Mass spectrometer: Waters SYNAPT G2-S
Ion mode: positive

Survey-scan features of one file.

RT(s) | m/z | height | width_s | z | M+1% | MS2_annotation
165 | 830.5668 | 4.2e4 | 26 | - | - |
165 | 520.2697 | 2.1e4 | 148 | 1 | 30 |
165 | 413.2656 | 8.0e3 | 42 | 1 | 25 |
170 | 462.2667 | 2.0e6 | 33 | 1 | 26 |
170 | 554.2535 | 6.3e5 | 77 | 1 | 25 | C27H33FN7O5+
170 | 337.2525 | 2.0e5 | 33 | 1 | 23 |
170 | 319.2418 | 5.4e4 | 33 | 1 | 24 |
170 | 536.2436 | 4.0e4 | 51 | 1 | 29 |
170 | 574.3511 | 2.8e4 | 22 | 1 | 29 |
170 | 209.1326 | 2.4e4 | 30 | 1 | 19 |
170 | 429.2394 | 1.4e4 | 30 | 1 | 36 |
170 | 518.2336 | 1.2e4 | 42 | 1 | 31 |
170 | 764.5202 | 9.8e3 | 21 | - | - |
170 | 502.2583 | 8.0e3 | 156 | - | - |
174 | 648.3873 | 1.7e4 | 33 | 1 | 37 |
174 | 612.3061 | 8.5e3 | 38 | 1 | 38 |
182 | 137.0463 | 1.3e4 | 25 | - | - |
195 | 183.1150 | 9.7e3 | 47 | - | - |
200 | 568.3387 | 4.4e5 | 30 | 1 | 29 | LPC 22:6, C30H50NO7P [M+H]+
200 | 550.3279 | 1.2e4 | 30 | 1 | 30 |
203 | 524.3699 | 6.5e5 | 25 | 1 | 24 | LPC 18:0, C26H54NO7P [M+H]+
203 | 544.3385 | 4.6e5 | 25 | 1 | 27 | LPC 20:4, C28H50NO7P [M+H]+
203 | 506.3592 | 1.9e4 | 25 | 1 | 26 |
203 | 526.3275 | 1.2e4 | 30 | 1 | 27 |
208 | 522.3536 | 5.3e5 | 26 | 1 | 24 |
208 | 498.2874 | 1.2e5 | 38 | 1 | 26 |
208 | 184.0736 | 9.0e4 | 38 | 1 | 5 |
208 | 542.3221 | 5.9e4 | 30 | 1 | 29 |
208 | 497.3028 | 2.8e4 | 33 | - | - |
208 | 510.3541 | 2.3e4 | 26 | 1 | 24 |
208 | 450.2666 | 1.7e4 | 38 | 1 | 33 |
208 | 504.3430 | 1.5e4 | 26 | 1 | 25 |
208 | 515.3128 | 1.2e4 | 38 | - | - |
208 | 483.2792 | 1.0e4 | 89 | - | - |
212 | 496.3386 | 2.6e6 | 25 | 1 | 24 | LPC 16:0, C24H50NO7P [M+H]+
212 | 520.3386 | 1.0e6 | 25 | 1 | 26 | LPC 18:2, C26H50NO7P [M+H]+
212 | 478.3281 | 8.9e4 | 25 | 1 | 22 |
212 | 104.1075 | 3.8e4 | 35 | 1 | 8 |
212 | 502.3281 | 2.6e4 | 25 | 1 | 29 |
216 | 494.3230 | 4.9e4 | 30 | 1 | 27 |
229 | 502.2917 | 3.8e4 | 35 | 1 | 30 |
229 | 526.2917 | 2.6e4 | 26 | 1 | 27 |
229 | 195.1133 | 1.1e4 | 26 | - | - |
229 | 484.2809 | 7.7e3 | 38 | 1 | 21 |
233 | 482.3227 | 1.8e4 | 33 | 1 | 23 |
233 | 540.2469 | 1.1e4 | 38 | - | - |
238 | 480.3081 | 1.5e4 | 30 | 1 | 23 |
242 | 534.2946 | 4.6e5 | 21 | 1 | 23 |
242 | 136.0624 | 2.3e5 | 26 | 1 | 5 | C5H6N5+
242 | 268.1040 | 1.9e5 | 26 | 1 | 10 |
242 | 558.2945 | 1.6e5 | 21 | 1 | 25 |
242 | 518.3207 | 1.2e5 | 21 | 1 | 26 |
242 | 562.3252 | 1.2e5 | 26 | 1 | 24 |
242 | 560.3087 | 9.7e4 | 26 | 1 | 25 |
242 | 844.5228 | 1.4e4 | 21 | 1 | 55 |
242 | 459.2471 | 1.3e4 | 21 | - | - |
242 | 475.2209 | 1.3e4 | 21 | 1 | 22 |
242 | 532.2791 | 1.2e4 | 21 | 1 | 29 |
242 | 796.5226 | 1.1e4 | 21 | 1 | 52 |
242 | 820.5215 | 8.7e3 | 21 | 1 | 51 |
242 | 478.2914 | 7.9e3 | 30 | 1 | 32 |
245 | 592.2094 | 1.6e5 | 33 | 1 | 26 |
245 | 576.2355 | 9.7e4 | 33 | 1 | 26 |
245 | 454.2921 | 1.8e4 | 30 | 1 | 26 |
245 | 560.2614 | 1.5e4 | 54 | 1 | 31 |
245 | 492.2474 | 1.1e4 | 21 | 1 | 26 |
245 | 113.0350 | 9.3e3 | 21 | - | - |
245 | 436.2817 | 8.0e3 | 26 | 1 | 25 |
250 | 606.2942 | 1.3e5 | 26 | 1 | 29 |
250 | 582.2942 | 7.7e4 | 30 | 1 | 28 |
250 | 590.3204 | 2.8e4 | 26 | 1 | 33 |
250 | 566.3205 | 1.8e4 | 30 | 1 | 36 |
254 | 227.1410 | 2.1e4 | 26 | 1 | 16 |
254 | 648.3874 | 9.3e3 | 42 | - | - |
259 | 465.2689 | 2.0e4 | 30 | - | - |
259 | 462.3561 | 1.1e4 | 21 | - | - |
259 | 302.1958 | 9.5e3 | 26 | - | - |
268 | 652.3359 | 6.7e4 | 21 | 1 | 32 |
268 | 110.0355 | 4.2e4 | 29 | - | - |
268 | 516.3006 | 9.8e3 | 30 | 1 | 29 |
271 | 137.0464 | 1.9e6 | 29 | 1 | 5 |
271 | 119.0358 | 5.2e4 | 29 | 1 | 5 |
280 | 634.2546 | 6.9e4 | 21 | 1 | 31 |
280 | 618.2800 | 2.9e4 | 25 | 1 | 35 |
292 | 213.1237 | 8.2e3 | 24 | - | - |
297 | 332.3310 | 5.8e4 | 324 | - | - |
297 | 758.2196 | 1.3e4 | 194 | 1 | 71 |
297 | 833.2393 | 8.5e3 | 113 | 1 | 85 |
301 | 240.1022 | 2.9e5 | 25 | 1 | 14 |
301 | 806.5673 | 1.3e4 | 30 | - | - |
301 | 782.5670 | 1.0e4 | 30 | 1 | 52 |
304 | 524.3699 | 1.6e5 | 30 | - | - | LPC 18:0, C26H54NO7P [M+H]+
304 | 574.3505 | 2.2e4 | 26 | 1 | 27 |
304 | 632.4035 | 1.9e4 | 26 | 1 | 38 |
304 | 152.0575 | 1.0e4 | 16 | - | - |
304 | 391.2837 | 8.0e3 | 21 | - | - |
309 | 596.2988 | 7.1e4 | 33 | 1 | 30 |
309 | 225.1235 | 3.9e4 | 21 | 1 | 14 |
309 | 353.2472 | 3.8e4 | 17 | 1 | 23 |
309 | 136.0623 | 3.3e4 | 26 | - | - |
309 | 268.1039 | 2.9e4 | 26 | 1 | 12 |
309 | 243.1341 | 2.4e4 | 21 | 1 | 13 |
309 | 160.0761 | 1.9e4 | 21 | - | - |
309 | 166.0728 | 1.7e4 | 21 | - | - |
309 | 552.3077 | 1.7e4 | 30 | 1 | 33 |
309 | 371.2576 | 1.6e4 | 17 | - | - |
309 | 758.5674 | 1.5e4 | 33 | - | - |
309 | 207.1131 | 1.5e4 | 21 | - | - |
309 | 335.2365 | 1.2e4 | 17 | - | - |
309 | 445.2346 | 9.7e3 | 17 | - | - |
309 | 165.1025 | 9.1e3 | 21 | - | - |
313 | 377.1451 | 8.6e4 | 21 | 1 | 20 | C17H21N4O6+
313 | 415.1008 | 2.9e4 | 17 | 1 | 20 |
313 | 260.1856 | 1.8e4 | 30 | 1 | 19 |
313 | 517.2141 | 1.0e4 | 21 | - | - |
313 | 832.2382 | 9.6e3 | 189 | - | - |
318 | 570.2814 | 3.4e4 | 26 | 1 | 33 |
318 | 552.2715 | 7.8e3 | 34 | 1 | 34 |
322 | 534.2946 | 1.8e5 | 17 | 1 | 22 |
322 | 558.2946 | 5.9e4 | 17 | 1 | 27 |
322 | 562.3251 | 3.4e4 | 17 | 1 | 27 |
322 | 560.3084 | 3.2e4 | 17 | 1 | 32 |
322 | 582.2950 | 2.4e4 | 17 | - | - |
322 | 634.2543 | 2.1e4 | 21 | 1 | 37 |
322 | 546.2823 | 2.0e4 | 21 | 1 | 28 |
322 | 606.2948 | 2.0e4 | 17 | - | - |
322 | 618.2795 | 1.1e4 | 29 | 1 | 33 |
322 | 526.3124 | 1.1e4 | 21 | 1 | 28 |
327 | 664.3440 | 1.0e4 | 21 | 1 | 30 |
330 | 316.2117 | 3.4e4 | 38 | 1 | 19 |
334 | 341.3048 | 9.0e4 | 25 | 1 | 21 |
334 | 583.3228 | 5.9e4 | 26 | 1 | 29 |
334 | 565.3124 | 5.3e4 | 21 | 1 | 30 |
334 | 639.2888 | 3.1e4 | 21 | 1 | 28 |
334 | 361.2732 | 2.9e4 | 29 | 1 | 22 |
334 | 623.3141 | 1.6e4 | 26 | 1 | 32 |
334 | 585.2813 | 1.2e4 | 26 | 1 | 35 |
334 | 661.2672 | 9.8e3 | 26 | - | - |
334 | 269.2264 | 8.5e3 | 29 | 1 | 27 |
339 | 603.2917 | 1.1e5 | 26 | 1 | 29 |
339 | 659.2574 | 3.2e4 | 26 | 1 | 29 |
339 | 621.3011 | 1.8e4 | 26 | 1 | 34 |
339 | 643.2838 | 1.6e4 | 26 | 1 | 33 |
339 | 616.3439 | 7.6e3 | 17 | 1 | 25 |
343 | 339.2892 | 1.8e4 | 24 | 1 | 20 |
343 | 581.3071 | 1.1e4 | 21 | - | - |
343 | 563.2969 | 9.9e3 | 21 | - | - |
347 | 138.0547 | 9.6e3 | 17 | - | - |
351 | 355.2630 | 6.4e5 | 21 | 1 | 22 |
351 | 373.2735 | 1.1e5 | 24 | 1 | 23 |
351 | 447.2496 | 5.0e4 | 17 | 1 | 26 |
351 | 207.1131 | 4.8e4 | 24 | 1 | 12 |
351 | 313.2736 | 2.4e4 | 24 | 1 | 20 |
351 | 431.2761 | 2.3e4 | 21 | 1 | 28 |
351 | 537.2812 | 1.3e4 | 21 | - | - |
351 | 120.0813 | 9.6e3 | 24 | - | - |
351 | 611.2576 | 8.8e3 | 21 | 1 | 32 |
351 | 360.3621 | 8.1e3 | 339 | - | - |
356 | 555.2915 | 1.5e4 | 21 | 1 | 31 |
356 | 155.0823 | 9.9e3 | 26 | - | - |
360 | 246.1707 | 1.1e5 | 29 | 1 | 15 |
360 | 187.0968 | 1.1e4 | 29 | 1 | 11 |
360 | 164.0571 | 8.9e3 | 16 | - | - |
363 | 304.2996 | 3.0e4 | 336 | 1 | 23 |
363 | 338.1897 | 2.0e4 | 26 | 1 | 21 |
363 | 382.1790 | 1.7e4 | 26 | 1 | 21 |
368 | 290.1597 | 3.3e4 | 21 | 1 | 14 |
372 | 570.2812 | 5.4e4 | 17 | 1 | 27 |
372 | 173.1291 | 2.6e4 | 29 | 1 | 8 |
372 | 608.2371 | 1.1e4 | 17 | 1 | 33 |
372 | 552.2715 | 1.1e4 | 17 | 1 | 26 |
377 | 546.2818 | 2.2e4 | 17 | 1 | 29 |
377 | 526.3126 | 1.2e4 | 17 | 1 | 24 |
380 | 137.0464 | 2.6e6 | 17 | 1 | 5 |
380 | 307.0438 | 1.4e6 | 17 | 1 | 10 |
380 | 291.0699 | 3.1e5 | 17 | 1 | 10 |
380 | 559.1499 | 1.6e5 | 17 | 1 | 21 | C20H24N8NaO10+
380 | 603.2917 | 1.3e5 | 17 | 1 | 29 |
380 | 341.3049 | 9.8e4 | 17 | 1 | 20 |
380 | 159.0282 | 9.4e4 | 17 | 1 | 6 |
380 | 583.3230 | 7.2e4 | 17 | 1 | 27 |
380 | 175.0020 | 6.6e4 | 17 | 1 | 6 |
380 | 119.0358 | 6.1e4 | 17 | 1 | 6 |
380 | 565.3124 | 5.9e4 | 17 | 1 | 25 |
380 | 110.0354 | 5.4e4 | 17 | 1 | 4 |
380 | 361.2733 | 3.3e4 | 25 | 1 | 23 |
380 | 659.2579 | 3.2e4 | 17 | 1 | 33 |
380 | 639.2888 | 2.4e4 | 20 | 1 | 27 |
380 | 643.2838 | 2.1e4 | 17 | 1 | 34 |
380 | 621.3020 | 2.1e4 | 17 | 1 | 33 |
380 | 623.3147 | 2.0e4 | 17 | 1 | 32 |
380 | 585.2820 | 1.3e4 | 17 | 1 | 32 |
380 | 269.2263 | 1.0e4 | 17 | - | - |
380 | 269.0880 | 9.0e3 | 17 | - | - |
380 | 120.0196 | 8.1e3 | 17 | - | - |
385 | 313.2736 | 2.2e4 | 21 | 1 | 21 |
385 | 555.2919 | 1.4e4 | 21 | 1 | 29 |
385 | 537.2809 | 1.3e4 | 17 | - | - |
385 | 329.0257 | 9.8e3 | 25 | 1 | 14 |
389 | 412.2839 | 1.5e4 | 21 | 1 | 28 |
389 | 344.9995 | 8.8e3 | 29 | 1 | 12 |
392 | 305.1603 | 1.4e4 | 12 | - | - |
392 | 173.0812 | 1.2e4 | 21 | - | - |
397 | 232.1546 | 1.1e5 | 21 | 1 | 11 |
401 | 120.0814 | 3.8e5 | 17 | 1 | 7 |
401 | 462.2663 | 7.0e4 | 17 | 1 | 25 |
401 | 103.0548 | 4.8e4 | 12 | 1 | 10 |
401 | 480.2766 | 1.4e4 | 21 | 1 | 30 |
401 | 166.0864 | 1.3e4 | 17 | - | - |
401 | 536.2419 | 8.2e3 | 17 | 1 | 31 |
406 | 382.1790 | 2.8e5 | 24 | 1 | 17 |
406 | 338.1893 | 1.6e5 | 24 | 1 | 17 |
406 | 185.0982 | 3.2e4 | 24 | 1 | 18 |
406 | 179.0679 | 2.3e4 | 17 | 1 | 10 |
409 | 188.0710 | 1.6e5 | 12 | 1 | 11 |
409 | 146.0606 | 1.0e5 | 16 | 1 | 9 |
409 | 118.0657 | 4.1e4 | 21 | 1 | 11 |
409 | 144.0812 | 3.2e4 | 12 | 1 | 11 |
409 | 104.1075 | 1.5e4 | 12 | - | - |
409 | 170.0603 | 1.4e4 | 16 | - | - |
409 | 150.0780 | 1.2e4 | 12 | - | - |
409 | 159.0921 | 1.0e4 | 16 | - | - |
409 | 282.1193 | 8.4e3 | 12 | 1 | 11 |
414 | 158.1181 | 1.3e6 | 12 | 1 | 7 |
418 | 337.2093 | 3.9e4 | 17 | - | - |
421 | 307.0435 | 8.4e5 | 16 | 1 | 10 |
421 | 420.1345 | 2.9e5 | 29 | 1 | 18 |
421 | 196.0736 | 2.0e5 | 16 | 1 | 7 |
421 | 153.0411 | 7.6e4 | 16 | - | - |
421 | 404.1606 | 6.1e4 | 24 | 1 | 19 |
421 | 180.0998 | 5.3e4 | 16 | 1 | 9 |
421 | 175.0018 | 4.5e4 | 16 | 1 | 5 |
421 | 360.0771 | 3.6e4 | 16 | - | - |
421 | 278.1318 | 3.0e4 | 16 | 1 | 21 |
421 | 228.9524 | 2.5e4 | 12 | - | - |
421 | 136.0146 | 2.3e4 | 16 | - | - |
421 | 333.0665 | 1.6e4 | 24 | 1 | 18 |
421 | 332.2058 | 1.2e4 | 16 | - | - |
421 | 322.0818 | 1.1e4 | 12 | - | - |
426 | 246.1814 | 5.9e5 | 21 | 1 | 10 |
426 | 244.0792 | 1.1e5 | 14 | 1 | 8 |
426 | 266.1608 | 2.1e4 | 17 | 1 | 15 |
426 | 100.0762 | 1.8e4 | 21 | - | - |
426 | 260.0527 | 1.3e4 | 14 | - | - |
426 | 284.1368 | 1.1e4 | 17 | 1 | 14 |
426 | 230.0700 | 1.1e4 | 33 | - | - |
426 | 249.1343 | 8.0e3 | 17 | - | - |
430 | 167.0822 | 5.6e4 | 22 | 1 | 9 |
430 | 355.2626 | 2.4e4 | 21 | - | - |
430 | 276.1804 | 2.3e4 | 17 | - | - |
430 | 138.0549 | 2.2e4 | 17 | - | - |
430 | 593.3316 | 2.1e4 | 22 | 1 | 37 |
430 | 155.0816 | 1.4e4 | 17 | - | - |
430 | 125.0712 | 1.2e4 | 17 | - | - |
439 | 144.1026 | 1.0e6 | 13 | 1 | 6 |
439 | 182.0580 | 3.1e5 | 13 | 1 | 6 |
439 | 166.0843 | 1.5e5 | 13 | - | - |
439 | 322.0545 | 4.4e4 | 12 | - | - |
439 | 301.1432 | 1.1e4 | 29 | - | - |
443 | 135.0306 | 1.3e4 | 12 | - | - |
447 | 118.0868 | 7.9e5 | 17 | 1 | 5 |
447 | 156.0426 | 2.9e5 | 17 | 1 | 4 |
447 | 140.0688 | 1.9e5 | 17 | 1 | 5 |
447 | 257.1473 | 1.6e5 | 17 | 1 | 10 |
447 | 218.1388 | 3.4e4 | 17 | 1 | 12 |
447 | 112.0530 | 2.3e4 | 17 | - | - |
447 | 216.0547 | 1.6e4 | 17 | - | - |
447 | 153.0656 | 8.4e3 | 32 | - | - |
447 | 355.2628 | 8.2e3 | 17 | - | - |
459 | 104.1077 | 1.9e5 | 21 | 1 | 6 |
464 | 439.1003 | 7.9e3 | 32 | - | - |
467 | 204.0441 | 1.6e4 | 20 | 1 | 7 |
472 | 141.0486 | 9.9e3 | 15 | - | - |
472 | 229.1549 | 9.2e3 | 100 | - | - |
475 | 200.1217 | 1.1e4 | 20 | 1 | 11 |
479 | 137.0715 | 8.7e4 | 12 | - | - |
484 | 126.0225 | 6.8e4 | 17 | 1 | 4 |
484 | 773.0747 | 6.2e4 | 17 | 1 | 18 |
484 | 288.9842 | 2.6e4 | 38 | 1 | 7 |
484 | 163.9696 | 1.6e4 | 41 | - | - |
484 | 157.0976 | 1.4e4 | 13 | - | - |
484 | 108.0120 | 1.2e4 | 17 | - | - |
484 | 789.0429 | 1.1e4 | 17 | 1 | 20 |
484 | 398.0266 | 1.1e4 | 17 | - | - |
487 | 262.1649 | 9.1e4 | 12 | 1 | 13 |
487 | 120.1025 | 5.9e4 | 17 | 1 | 5 |
487 | 102.0919 | 2.6e4 | 22 | 1 | 7 |
487 | 184.1446 | 8.0e3 | 12 | - | - |
492 | 138.0555 | 1.4e5 | 17 | 1 | 7 |
496 | 204.1232 | 1.5e5 | 17 | 1 | 9 |
496 | 136.0762 | 7.1e4 | 17 | 1 | 9 |
496 | 119.0496 | 5.6e4 | 12 | 1 | 7 |
496 | 123.0446 | 3.7e4 | 12 | - | - |
496 | 147.0447 | 3.2e4 | 12 | - | - |
496 | 165.0550 | 2.4e4 | 21 | - | - |
496 | 430.1559 | 2.0e4 | 16 | 1 | 19 | C16H24N5O9+
496 | 145.0501 | 1.5e4 | 17 | - | - |
496 | 201.9338 | 1.3e4 | 24 | - | - |
496 | 160.0971 | 8.1e3 | 17 | - | - |
496 | 182.0813 | 8.1e3 | 16 | - | - |
496 | 261.0481 | 7.9e3 | 17 | - | - |
496 | 118.0657 | 7.9e3 | 21 | - | - |
501 | 401.2496 | 1.2e4 | 12 | - | - |
504 | 246.1812 | 3.5e4 | 59 | 1 | 13 |
504 | 322.1876 | 7.8e3 | 12 | - | - |
508 | 311.1598 | 9.9e4 | 16 | 1 | 15 |
508 | 413.9998 | 4.4e4 | 21 | 1 | 8 |
508 | 789.0439 | 1.7e4 | 21 | 1 | 24 |
508 | 539.0192 | 1.0e4 | 21 | - | - |
513 | 276.1440 | 2.1e5 | 17 | 1 | 12 |
513 | 773.0750 | 1.2e5 | 17 | 1 | 18 |
513 | 258.1335 | 9.4e4 | 21 | 1 | 13 |
513 | 402.1259 | 8.4e4 | 17 | 1 | 17 |
513 | 186.0876 | 6.9e4 | 26 | - | - |
513 | 230.1387 | 6.6e4 | 21 | 1 | 16 |
513 | 316.1364 | 2.8e4 | 30 | 1 | 14 |
513 | 332.1104 | 2.1e4 | 30 | 1 | 16 |
513 | 811.0291 | 1.5e4 | 26 | - | - |
513 | 269.1236 | 1.3e4 | 17 | - | - |
513 | 174.1240 | 1.3e4 | 21 | - | - |
513 | 148.0970 | 1.3e4 | 17 | - | - |
513 | 163.9780 | 1.2e4 | 21 | - | - |
513 | 132.1024 | 1.1e4 | 21 | - | - |
513 | 294.1541 | 8.2e3 | 21 | - | - |
517 | 427.1389 | 2.9e5 | 14 | - | - | C16H23N6O6S+
517 | 136.0624 | 1.3e5 | 14 | - | - | C5H6N5+
517 | 110.0718 | 9.1e4 | 17 | - | - |
517 | 156.0772 | 3.5e4 | 17 | - | - |
517 | 144.0659 | 2.1e4 | 17 | - | - |
517 | 496.3385 | 1.8e4 | 33 | 1 | 31 |
517 | 302.2182 | 1.8e4 | 12 | - | - |
517 | 310.1282 | 1.7e4 | 30 | 1 | 21 |
517 | 407.2284 | 1.5e4 | 17 | - | - |
517 | 617.3604 | 1.3e4 | 17 | - | - |
517 | 157.0611 | 1.2e4 | 14 | - | - |
517 | 111.0559 | 1.2e4 | 17 | - | - |
517 | 520.3379 | 8.0e3 | 37 | 1 | 27 |
517 | 795.0552 | 7.6e3 | 26 | - | - |
522 | 248.1494 | 1.4e6 | 17 | 1 | 10 |
522 | 323.0388 | 9.7e5 | 12 | - | - |
522 | 348.1695 | 6.0e4 | 17 | - | - |
522 | 189.0760 | 6.0e4 | 17 | - | - |
522 | 276.0899 | 5.0e4 | 14 | - | - |
522 | 203.0527 | 4.0e4 | 17 | - | - |
522 | 379.1204 | 3.3e4 | 17 | - | - |
522 | 294.1001 | 2.9e4 | 14 | - | - |
522 | 460.1681 | 2.8e4 | 14 | - | - |
522 | 389.1312 | 2.6e4 | 12 | - | - |
522 | 624.2927 | 2.4e4 | 14 | - | - |
522 | 395.0941 | 1.8e4 | 17 | - | - |
522 | 206.1024 | 1.6e4 | 26 | - | - |
522 | 338.1820 | 1.2e4 | 17 | - | - |
522 | 227.1027 | 9.9e3 | 25 | - | - |
522 | 188.0920 | 9.9e3 | 26 | - | - |
525 | 380.0949 | 3.3e5 | 21 | 1 | 12 |
525 | 364.1211 | 2.8e5 | 17 | 1 | 11 |
525 | 201.0871 | 4.8e4 | 17 | - | - | C8H13N2O4+
525 | 183.0766 | 3.9e4 | 17 | - | - |
525 | 277.0895 | 3.6e4 | 17 | - | - |
525 | 375.2232 | 2.7e4 | 33 | 1 | 21 |
525 | 192.1232 | 1.7e4 | 25 | - | - |
525 | 244.0788 | 1.7e4 | 17 | - | - |
525 | 307.0431 | 1.6e4 | 17 | - | - |
525 | 334.0924 | 1.4e4 | 17 | - | - |
525 | 260.0543 | 1.3e4 | 21 | - | - |
525 | 162.1129 | 1.3e4 | 21 | - | - |
525 | 165.0661 | 1.3e4 | 21 | - | - |
525 | 263.0732 | 1.2e4 | 17 | - | - |
525 | 534.2947 | 1.1e4 | 25 | 1 | 28 |
525 | 342.1388 | 1.1e4 | 21 | - | - |
525 | 350.0664 | 1.1e4 | 17 | - | - |
525 | 171.0766 | 1.1e4 | 26 | - | - |
525 | 162.0764 | 8.7e3 | 25 | - | - |
525 | 241.0795 | 8.2e3 | 30 | - | - |
525 | 249.1341 | 7.9e3 | 26 | - | - |
530 | 262.1286 | 2.4e5 | 12 | - | - | C11H20NO6+
530 | 244.1181 | 1.2e5 | 21 | 1 | 4 |
530 | 216.1231 | 8.4e4 | 16 | - | - |
530 | 202.0690 | 3.4e4 | 16 | - | - |
530 | 318.0946 | 3.1e4 | 16 | - | - |
530 | 610.3581 | 1.8e4 | 17 | - | - |
530 | 143.0311 | 1.7e4 | 26 | - | - |
530 | 118.0870 | 1.6e4 | 21 | - | - |
530 | 234.1337 | 1.6e4 | 12 | - | - |
530 | 198.1128 | 1.4e4 | 12 | - | - |
530 | 227.1140 | 1.1e4 | 12 | 1 | 23 |
530 | 116.0711 | 9.8e3 | 26 | - | - |
530 | 130.0866 | 8.2e3 | 21 | - | - |
534 | 204.1345 | 5.8e4 | 21 | 1 | 10 |
534 | 157.0975 | 5.7e4 | 21 | - | - |
534 | 357.2492 | 3.6e4 | 63 | 1 | 20 |
534 | 326.1227 | 3.6e4 | 21 | 1 | 11 |
534 | 308.1127 | 8.5e3 | 12 | - | - |
538 | 268.0517 | 4.0e5 | 17 | 1 | 9 |
538 | 497.1386 | 3.9e5 | 12 | 1 | 19 |
538 | 481.1653 | 2.1e5 | 12 | 1 | 20 |
538 | 252.0778 | 1.1e5 | 17 | 1 | 9 |
538 | 280.1591 | 7.9e4 | 16 | 1 | 15 |
538 | 164.9888 | 5.1e4 | 17 | 1 | 5 |
538 | 398.0944 | 2.8e4 | 17 | - | - |
